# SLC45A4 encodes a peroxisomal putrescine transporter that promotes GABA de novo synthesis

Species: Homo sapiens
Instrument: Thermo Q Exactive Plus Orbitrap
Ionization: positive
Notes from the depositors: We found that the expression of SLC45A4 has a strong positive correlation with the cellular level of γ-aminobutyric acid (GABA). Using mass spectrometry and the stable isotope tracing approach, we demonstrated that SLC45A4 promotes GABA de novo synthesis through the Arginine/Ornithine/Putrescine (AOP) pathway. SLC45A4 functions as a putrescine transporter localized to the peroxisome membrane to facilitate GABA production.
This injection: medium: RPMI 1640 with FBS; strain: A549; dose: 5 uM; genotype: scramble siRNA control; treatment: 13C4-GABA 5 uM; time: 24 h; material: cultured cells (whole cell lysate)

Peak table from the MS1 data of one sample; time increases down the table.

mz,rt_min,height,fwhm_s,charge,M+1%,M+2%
266.172,1.42,6.9e4,5,-,-,-
129.649,1.42,6.0e4,11,-,-,-
397.966,1.42,4.3e4,10,-,-,-
195.624,1.42,1.8e5,5,-,-,-
154.645,1.42,1.7e5,4,-,-,-
117.091,1.42,4.8e4,4,-,-,-
302.243,1.42,4.7e4,3,-,-,-
89.060,1.42,4.6e4,39,-,-,-
225.109,1.42,4.4e4,3,-,-,-
289.125,1.42,4.4e4,2,-,-,-
388.253,1.42,4.0e4,6,-,-,-
211.012,1.43,1.3e5,11,-,-,-
130.123,1.43,7.6e4,13,-,-,-
155.643,1.43,6.7e4,3,-,-,-
102.034,1.43,5.0e4,3,-,-,-
165.112,1.43,3.7e4,2,-,-,-
232.657,1.43,1.0e5,10,-,-,-
240.167,1.43,7.2e4,5,-,-,-
141.983,1.43,5.5e4,26,-,-,-
187.998,1.44,1.6e5,14,-,-,-
266.974,1.44,1.4e5,16,-,-,-
224.000,1.44,8.4e4,14,-,-,-
202.000,1.44,6.3e4,32,-,-,-
195.044,1.44,6.0e4,18,-,-,-
264.977,1.44,5.8e4,15,-,-,-
182.982,1.44,5.4e4,12,-,-,-
344.227,1.44,5.2e4,8,-,-,-
208.075,1.44,5.1e4,25,-,-,-
80.988,1.44,5.1e4,15,-,-,-
424.962,1.44,5.1e4,14,-,-,-
200.128,1.44,5.0e4,3,-,-,-
323.039,1.45,2.8e5,21,-,-,-
115.619,1.45,8.5e4,11,-,-,-
91.441,1.45,8.1e4,4,-,-,-
224.008,1.45,8.1e4,15,-,-,-
196.126,1.45,7.9e4,9,-,-,-
168.946,1.45,7.9e4,30,-,-,-
460.962,1.45,7.1e4,18,-,-,-
188.195,1.45,5.8e4,14,-,-,-
186.024,1.45,5.4e4,20,-,-,-
245.135,1.45,5.3e4,6,-,-,-
457.959,1.45,4.2e4,4,-,-,-
602.919,1.45,3.6e4,3,-,-,-
256.964,1.45,2.6e5,16,-,-,-
154.005,1.45,2.4e5,21,-,-,-
239.665,1.45,2.2e5,11,-,-,-
107.120,1.45,1.9e5,12,-,-,-
261.130,1.45,9.9e4,9,-,-,-
281.029,1.45,9.2e4,25,-,-,-
256.175,1.45,8.2e4,19,-,-,-
196.619,1.45,8.1e4,4,-,-,-
92.071,1.45,7.4e4,11,-,-,-
351.001,1.45,7.1e4,13,-,-,-
167.055,1.45,7.1e4,25,-,-,-
427.990,1.45,6.1e4,14,-,-,-
112.087,1.45,6.1e4,18,-,-,-
438.942,1.45,5.8e4,15,-,-,-
270.001,1.45,5.2e4,11,-,-,-
250.948,1.45,5.0e4,15,-,-,-
184.024,1.45,4.8e4,24,-,-,-
436.944,1.45,4.5e4,11,-,-,-
143.118,1.45,3.9e4,7,-,-,-
159.659,1.45,3.9e4,4,-,-,-
157.170,1.45,3.5e4,2,-,-,-
419.274,1.46,2.5e5,29,1,28,-
182.025,1.46,2.4e5,22,-,-,-
225.997,1.46,2.2e5,15,-,-,-
323.002,1.46,1.9e5,14,-,-,-
358.011,1.46,1.8e5,15,-,-,-
139.018,1.46,1.4e5,21,-,-,-
158.972,1.46,9.0e4,27,-,-,-
237.945,1.46,6.7e4,30,-,-,-
106.972,1.46,4.9e4,15,-,-,-
354.941,1.46,4.4e4,5,-,-,-
244.249,1.46,4.3e4,5,-,-,-
520.917,1.46,4.0e4,2,-,-,-
660.962,1.46,3.5e4,3,-,-,-
404.992,1.46,2.8e5,16,1,22,15
231.254,1.46,2.7e5,10,-,-,-
159.185,1.46,2.3e5,15,-,-,-
421.973,1.46,1.5e5,12,-,-,-
340.996,1.46,1.2e5,21,-,-,-
578.958,1.46,1.1e5,10,-,-,-
584.975,1.46,9.5e4,13,-,-,-
449.336,1.46,5.8e4,22,-,-,-
323.991,1.46,5.5e4,15,-,-,-
300.023,1.46,4.5e4,19,-,-,-
181.981,1.47,2.3e5,16,-,-,-
132.102,1.47,7.7e4,35,-,-,-
116.986,1.47,7.0e4,21,-,-,-
322.196,1.47,4.8e4,9,-,-,-
496.956,1.47,2.7e5,14,-,-,-
282.013,1.47,2.5e5,15,-,-,-
455.979,1.47,1.4e5,13,-,-,-
245.042,1.47,1.2e5,18,-,-,-
480.978,1.47,1.1e5,16,-,-,-
160.181,1.47,8.8e4,12,-,-,-
503.976,1.47,6.9e4,11,-,-,-
126.022,1.47,6.9e4,21,-,-,-
325.036,1.47,4.9e4,7,-,-,-
